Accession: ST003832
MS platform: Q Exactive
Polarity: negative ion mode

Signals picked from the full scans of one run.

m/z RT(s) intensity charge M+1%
389.014 567 6.2e5 - -
351.030 567 6.0e5 - -
351.073 568 3.3e6 - -
86.001 568 1.9e6 - -
359.059 568 1.1e6 - -
373.030 568 8.6e5 - -
349.060 570 2.5e6 - -
174.998 570 1.6e6 - -
175.091 570 1.5e6 - -
348.064 570 6.3e5 - -
135.030 571 9.7e6 - -
347.044 571 9.6e5 1 8
359.044 573 3.2e7 - -
394.068 573 7.0e5 - -
161.046 573 5.6e5 - -
395.065 574 1.9e6 - -
306.077 575 9.7e6 - -
175.042 575 1.2e6 - -
308.073 575 5.4e5 - -
175.040 577 2.0e6 - -
351.074 577 1.3e6 - -
351.042 577 1.3e6 - -
174.960 577 1.2e6 - -
359.060 577 1.1e6 - -
307.081 578 1.2e6 - -
534.124 580 4.0e6 - -
175.018 581 4.9e6 - -
96.970 581 2.7e6 - -
358.092 582 6.8e5 - -
135.030 583 8.8e6 - -
129.020 583 6.8e6 - -
102.056 583 1.1e6 - -
319.049 584 1.2e6 1 17
146.046 584 7.8e7 1 5
128.036 584 9.1e6 1 6
368.056 584 1.9e6 1 27
152.060 584 1.0e6 - -
893.229 584 8.5e5 1 36
535.127 584 8.3e5 - -
175.003 584 5.7e5 - -
305.052 586 6.4e5 - -
329.113 586 5.5e5 - -
244.060 587 2.6e6 1 7
89.025 587 1.5e6 - -
71.014 587 7.7e5 - -
129.020 589 6.8e6 - -
182.059 589 3.0e6 1 7
168.044 589 5.7e5 - -
350.074 590 7.5e5 - -
261.073 590 6.7e5 - -
110.025 590 5.6e5 - -
174.041 592 1.5e7 1 5
94.981 592 2.7e6 - -
130.051 592 6.7e5 - -
175.018 593 1.4e6 - -
161.010 593 9.8e5 - -
175.084 593 6.8e5 - -
132.031 595 5.7e6 1 5
137.041 595 1.1e6 - -
175.035 595 7.4e5 - -
75.009 596 1.4e6 - -
375.039 597 2.7e6 1 13
174.966 597 7.1e5 - -
147.030 600 7.7e6 - -
105.019 600 1.2e6 - -
347.040 600 1.0e6 1 9
277.057 602 1.8e6 1 12
171.007 602 2.5e6 - -
145.015 602 1.7e6 - -
75.009 603 2.5e6 - -
164.057 605 1.5e6 - -
87.009 609 3.4e6 - -
426.023 609 2.7e6 1 10
148.034 609 7.1e5 - -
367.053 611 1.2e7 - -
377.054 611 6.7e5 - -
147.030 612 1.5e7 - -
339.058 614 5.8e5 1 13
71.014 615 5.6e5 - -
385.064 617 8.9e6 1 14
117.020 617 4.1e6 1 4
94.981 617 3.3e6 - -
393.049 617 2.2e6 1 14
145.015 617 2.1e6 - -
89.025 617 1.5e6 - -
351.058 617 1.1e6 - -
302.534 617 7.3e5 2 22
279.054 617 6.9e5 - -
392.053 617 5.6e5 - -
606.076 618 6.6e6 1 19
353.054 618 5.9e5 1 8
87.009 618 4.9e6 - -
130.023 618 8.1e5 1 15
408.048 620 1.3e6 - -
425.039 620 6.3e5 1 16
409.044 621 5.4e6 1 15
427.055 621 4.5e6 1 16
391.034 621 1.9e6 1 14
383.048 621 1.7e6 1 19
426.058 621 1.1e6 - -
191.020 621 2.8e7 1 7
129.020 621 1.5e7 - -
209.031 621 1.1e7 1 7
401.059 621 2.9e6 1 15
111.009 621 2.6e6 - -
419.069 621 2.3e6 1 14
165.041 621 1.8e6 1 5
148.034 621 1.1e6 1 17
75.009 621 6.2e5 - -
99.009 623 2.3e6 1 4
291.084 623 6.7e5 1 13
83.014 623 5.9e5 - -
85.030 624 1.1e6 - -
87.009 626 4.6e6 - -
101.025 627 1.8e6 - -
145.015 630 2.3e6 - -
115.004 630 9.6e5 - -
207.015 632 2.1e6 - -
179.057 633 9.6e5 - -
163.025 635 2.0e6 - -
75.009 635 1.4e6 - -
127.004 636 5.4e5 - -
176.029 639 3.2e6 - -
359.044 644 1.3e6 1 13
351.058 644 1.2e6 1 14
319.049 644 8.7e5 1 12
176.029 644 2.6e6 - -
115.004 644 2.0e6 - -
179.057 645 1.5e7 1 7
135.030 645 4.5e6 - -
128.036 645 8.6e5 1 6
185.010 645 6.5e5 1 7
161.046 647 8.1e5 1 10
96.970 648 9.2e5 - -
319.012 650 1.2e6 1 9
275.022 650 7.5e5 1 6
363.002 650 6.5e5 1 11
317.033 651 2.5e6 1 10
360.027 651 7.0e5 - -
316.037 651 6.3e5 - -
133.015 651 4.0e7 1 5
105.019 651 5.1e6 1 3
115.004 651 3.6e6 1 4
361.023 651 2.9e6 1 12
176.029 651 2.7e6 - -
177.005 651 1.4e6 1 5
309.047 651 1.2e6 1 11
145.015 651 1.1e6 - -
111.009 651 1.0e6 - -
380.065 656 5.7e5 1 13
391.034 658 1.8e6 1 12
96.970 658 1.1e6 - -
136.033 658 9.3e5 - -
425.039 659 6.5e5 1 13
393.013 659 3.9e6 1 12
349.023 659 1.8e6 1 10
392.017 659 1.0e6 - -
135.030 662 1.8e8 - -
75.009 662 1.6e6 - -
505.989 664 1.7e7 1 10
527.958 664 4.0e6 1 26
426.022 664 1.2e6 1 17
263.476 665 3.1e6 - -
135.024 665 2.0e6 - -
263.977 668 6.6e5 - -
135.030 668 3.2e8 1 5
75.009 668 2.6e6 - -
735.984 668 1.9e6 1 40
647.008 668 1.7e6 1 30
415.038 669 4.8e6 1 13
207.015 669 8.9e7 1 7
94.981 669 2.3e6 - -
423.053 671 1.1e6 - -
137.034 671 3.4e6 - -
134.990 671 1.2e6 - -
117.020 672 1.9e6 - -
89.025 672 1.7e6 - -
307.048 672 6.2e5 - -
565.050 674 3.1e6 1 23
438.983 674 2.0e6 - -
423.024 674 1.6e8 1 14
422.028 674 4.0e7 - -
456.994 674 3.4e6 1 20
332.063 674 2.2e6 1 11
379.034 674 1.8e6 1 12
534.971 674 9.6e5 1 27
279.053 674 6.3e5 1 11
87.009 675 5.8e5 - -
135.072 677 1.2e6 - -
94.981 678 2.4e6 - -
135.025 678 1.5e6 - -
99.009 678 9.4e5 - -
437.020 680 1.6e6 - -
101.025 680 8.4e5 - -
363.039 681 7.9e5 - -
135.036 681 8.8e5 - -
175.036 681 8.2e5 - -
134.989 683 8.1e5 - -
132.031 686 9.1e5 - -
135.036 690 6.3e5 - -
